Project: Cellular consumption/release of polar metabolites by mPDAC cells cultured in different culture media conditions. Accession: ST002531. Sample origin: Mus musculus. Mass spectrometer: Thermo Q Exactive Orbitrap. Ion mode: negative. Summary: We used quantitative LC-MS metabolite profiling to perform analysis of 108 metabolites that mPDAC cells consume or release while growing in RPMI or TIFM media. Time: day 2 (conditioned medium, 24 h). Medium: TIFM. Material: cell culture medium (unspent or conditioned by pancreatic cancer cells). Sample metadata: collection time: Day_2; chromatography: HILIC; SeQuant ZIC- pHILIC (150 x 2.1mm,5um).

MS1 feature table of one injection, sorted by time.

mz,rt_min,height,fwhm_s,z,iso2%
146.693,8.16,4.8e4,19,-,-
149.317,8.16,4.8e4,16,-,-
439.123,8.16,4.8e4,9,-,-
71.795,8.16,4.7e4,16,-,-
133.802,8.16,4.6e4,16,-,-
115.603,8.16,4.6e4,14,-,-
94.773,8.16,4.5e4,20,-,-
102.372,8.16,4.5e4,13,-,-
80.141,8.16,4.4e4,16,-,-
102.876,8.16,4.4e4,14,-,-
155.718,8.16,4.3e4,13,-,-
119.312,8.16,4.2e4,8,-,-
74.206,8.16,4.2e4,13,-,-
150.205,8.16,4.2e4,9,-,-
132.869,8.16,4.1e4,13,-,-
108.137,8.16,4.1e4,8,-,-
98.807,8.16,3.5e4,12,-,-
74.227,8.16,3.3e4,9,-,-
93.443,8.16,3.3e4,18,-,-
312.163,8.18,1.2e5,15,-,-
343.134,8.18,1.2e5,12,-,-
188.095,8.18,1.2e5,46,-,-
553.750,8.18,1.2e5,9,-,-
865.164,8.18,9.8e4,11,-,-
132.031,8.18,9.6e4,11,-,-
334.985,8.18,9.1e4,8,-,-
159.416,8.18,9.1e4,14,-,-
753.664,8.18,8.7e4,12,-,-
256.744,8.18,6.8e4,15,-,-
188.418,8.18,6.8e4,12,-,-
586.763,8.18,6.7e4,18,-,-
224.246,8.18,6.7e4,8,-,-
216.296,8.18,6.7e4,18,-,-
74.023,8.18,6.5e4,18,-,-
133.056,8.18,6.5e4,7,-,-
128.692,8.18,5.7e4,14,-,-
193.050,8.18,5.5e4,16,-,-
294.403,8.18,5.5e4,13,-,-
325.187,8.18,5.4e4,45,-,-
136.086,8.18,5.4e4,16,-,-
